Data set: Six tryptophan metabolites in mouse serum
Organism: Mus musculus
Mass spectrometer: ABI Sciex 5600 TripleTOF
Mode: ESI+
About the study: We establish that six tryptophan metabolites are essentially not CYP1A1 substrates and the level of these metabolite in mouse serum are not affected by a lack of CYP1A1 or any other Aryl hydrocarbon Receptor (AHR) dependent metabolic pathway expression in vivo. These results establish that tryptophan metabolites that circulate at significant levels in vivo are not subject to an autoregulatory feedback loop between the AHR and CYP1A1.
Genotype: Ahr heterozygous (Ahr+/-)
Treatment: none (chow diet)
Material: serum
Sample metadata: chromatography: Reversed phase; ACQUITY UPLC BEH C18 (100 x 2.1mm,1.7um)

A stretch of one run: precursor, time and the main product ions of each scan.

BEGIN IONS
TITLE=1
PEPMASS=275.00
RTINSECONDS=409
85.0253 26
107.0543 29
211.1425 60
257.1320 100
END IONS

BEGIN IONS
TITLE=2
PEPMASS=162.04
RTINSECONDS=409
70.0645 8
73.0275 100
116.0701 14
116.0766 17
118.0627 4
146.0943 5
END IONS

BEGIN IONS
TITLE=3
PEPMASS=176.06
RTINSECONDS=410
92.8982 100
END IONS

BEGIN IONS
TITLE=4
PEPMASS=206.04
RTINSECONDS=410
60.9920 100
72.0449 54
118.0589 23
END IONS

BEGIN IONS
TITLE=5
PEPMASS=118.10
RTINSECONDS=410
55.9345 22
58.0651 100
59.0730 36
59.9291 3
71.9280 34
72.0803 4
72.9365 78
89.9399 26
END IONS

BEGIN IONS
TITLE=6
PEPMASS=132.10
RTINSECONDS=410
55.9340 21
62.9293 10
71.9292 30
72.9313 15
72.9369 19
72.9457 4
73.9378 29
89.9395 6
90.9031 100
90.9416 14
END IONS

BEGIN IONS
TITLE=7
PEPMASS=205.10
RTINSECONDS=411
91.0534 37
105.0650 10
118.0625 63
130.9260 100
132.0817 45
146.0617 82
149.0229 47
158.9362 55
163.9673 12
188.0698 53
189.9606 40
END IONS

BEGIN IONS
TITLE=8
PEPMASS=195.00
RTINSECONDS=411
80.0546 39
107.0448 15
121.0807 72
131.0850 100
135.0811 17
136.0475 51
149.0884 89
149.0936 36
152.0597 54
153.0903 54
167.0718 38
END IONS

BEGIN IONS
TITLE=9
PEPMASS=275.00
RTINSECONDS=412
94.0428 13
128.0532 5
128.0628 5
147.0701 11
200.8455 7
257.0276 22
257.0440 100
257.1170 55
END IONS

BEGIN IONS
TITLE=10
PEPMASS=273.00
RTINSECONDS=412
144.0406 34
195.0082 100
197.1122 20
255.0287 23
END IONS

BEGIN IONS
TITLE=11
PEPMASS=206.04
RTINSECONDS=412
146.8913 45
160.0952 47
178.1003 100
END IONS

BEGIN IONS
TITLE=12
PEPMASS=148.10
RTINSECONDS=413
92.0555 100
END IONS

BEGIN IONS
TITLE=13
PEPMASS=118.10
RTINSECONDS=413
55.9340 15
56.0524 3
58.0650 100
59.0723 24
71.9294 22
72.0839 3
72.9366 71
76.9320 4
89.9408 15
END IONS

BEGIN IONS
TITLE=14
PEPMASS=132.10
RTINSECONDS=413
55.9329 13
62.9299 29
62.9858 6
71.9289 13
72.9360 71
73.9384 25
89.9397 22
90.9026 100
90.9391 23
103.9456 8
END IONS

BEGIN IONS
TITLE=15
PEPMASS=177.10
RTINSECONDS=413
55.9320 69
56.9655 17
59.9297 6
65.0377 37
94.8982 51
94.9105 14
96.9685 22
115.0552 24
121.0320 41
135.9297 65
149.0206 100
158.9682 42
END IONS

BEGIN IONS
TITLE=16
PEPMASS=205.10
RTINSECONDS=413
55.9357 19
91.0564 72
118.0673 100
121.1050 37
130.9203 29
132.9331 39
140.0468 20
146.0567 71
191.9599 12
END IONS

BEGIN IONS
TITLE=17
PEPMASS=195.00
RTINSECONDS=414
67.0521 20
95.0454 16
95.0887 24
107.0484 34
135.0425 19
153.1037 31
163.0735 100
177.0887 66
END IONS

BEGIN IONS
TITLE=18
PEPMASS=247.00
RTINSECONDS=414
130.0659 100
130.0962 13
144.0461 4
172.0755 24
172.0907 6
188.0694 4
229.1557 4
END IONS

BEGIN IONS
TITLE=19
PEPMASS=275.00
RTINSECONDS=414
121.0623 17
172.8619 7
233.9779 16
257.0492 100
END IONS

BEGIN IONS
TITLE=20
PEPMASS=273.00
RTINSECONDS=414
135.0810 22
164.8632 24
176.0191 100
214.0135 28
255.0478 60
255.1639 90
256.1310 60
END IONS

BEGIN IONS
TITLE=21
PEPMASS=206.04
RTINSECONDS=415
119.0683 100
END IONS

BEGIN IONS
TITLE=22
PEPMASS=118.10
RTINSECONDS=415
55.0514 5
55.9342 24
58.0654 100
59.0727 30
59.9303 7
71.9291 44
72.9367 79
76.9321 9
89.9394 14
END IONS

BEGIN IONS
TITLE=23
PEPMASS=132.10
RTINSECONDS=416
55.9341 23
56.9311 5
62.9285 24
71.9281 5
71.9352 13
72.9364 41
73.9373 16
86.0953 5
89.9388 5
90.9029 100
90.9395 11
113.9556 5
117.0602 12
END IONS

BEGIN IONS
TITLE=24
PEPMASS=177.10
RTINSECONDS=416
55.9356 84
59.9286 6
65.0381 67
71.9293 25
72.9374 90
72.9469 13
90.9052 14
91.0580 42
94.8983 68
115.0529 16
117.9304 60
117.9391 8
121.0312 49
131.0900 25
135.0819 17
135.8960 9
135.9259 77
135.9421 26
149.0212 100
149.1065 9
END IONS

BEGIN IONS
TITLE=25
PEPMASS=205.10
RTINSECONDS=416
91.0533 43
115.0575 39
130.9203 10
135.0802 21
142.0676 65
143.0706 11
148.9350 44
149.0177 22
188.0701 100
END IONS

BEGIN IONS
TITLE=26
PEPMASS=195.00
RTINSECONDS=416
55.0191 33
91.0574 43
97.0693 100
137.0619 13
149.0961 41
163.0702 43
177.0882 75
END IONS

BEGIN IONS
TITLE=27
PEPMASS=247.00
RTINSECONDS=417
130.0608 43
144.0466 100
183.0286 13
201.0408 91
211.1292 37
229.0446 19
229.0799 29
END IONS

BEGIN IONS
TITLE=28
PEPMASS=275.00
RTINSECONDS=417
126.9494 63
127.9526 96
140.0693 100
229.1622 85
END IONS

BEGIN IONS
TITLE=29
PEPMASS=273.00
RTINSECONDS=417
107.0879 29
114.1010 29
130.0681 63
211.0553 100
END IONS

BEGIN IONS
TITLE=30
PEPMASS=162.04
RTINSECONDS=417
70.0605 6
70.0658 6
73.0290 100
116.0714 47
133.0594 8
END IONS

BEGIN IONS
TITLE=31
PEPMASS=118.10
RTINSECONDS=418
55.9341 16
58.0651 100
59.0738 30
59.9314 4
71.9305 24
72.9368 68
89.9400 22
END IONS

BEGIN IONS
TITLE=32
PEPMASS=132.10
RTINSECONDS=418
55.9340 22
62.9276 8
72.9354 53
73.9354 19
89.9383 14
90.9033 100
90.9402 14
113.9562 13
END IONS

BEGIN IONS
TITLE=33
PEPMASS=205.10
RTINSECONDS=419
109.0971 23
130.9301 100
142.0494 13
144.0814 52
145.9068 26
146.0603 53
186.9485 30
END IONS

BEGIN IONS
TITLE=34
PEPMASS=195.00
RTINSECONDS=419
91.0544 59
117.0711 30
135.0410 63
135.0784 63
149.0911 100
163.0777 78
END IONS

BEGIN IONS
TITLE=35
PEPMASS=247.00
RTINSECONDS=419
70.0256 11
127.0132 31
130.0565 12
172.8649 36
201.0407 100
229.1613 10
END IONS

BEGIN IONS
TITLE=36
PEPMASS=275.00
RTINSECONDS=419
72.9368 58
113.0967 96
125.0980 25
126.9472 76
153.0974 84
217.0891 100
END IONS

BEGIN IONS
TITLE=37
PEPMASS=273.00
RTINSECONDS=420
179.0068 23
211.0494 100
END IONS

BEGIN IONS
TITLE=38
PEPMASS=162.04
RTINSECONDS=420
70.0650 14
73.0276 100
89.0392 6
116.0696 33
END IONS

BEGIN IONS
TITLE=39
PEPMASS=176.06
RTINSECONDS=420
55.9339 100
END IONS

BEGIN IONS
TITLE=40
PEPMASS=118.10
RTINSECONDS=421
55.9348 23
56.9434 9
58.0649 100
59.0726 19
61.9290 3
71.9280 9
71.9326 5
72.9362 44
76.9312 4
89.9398 23
END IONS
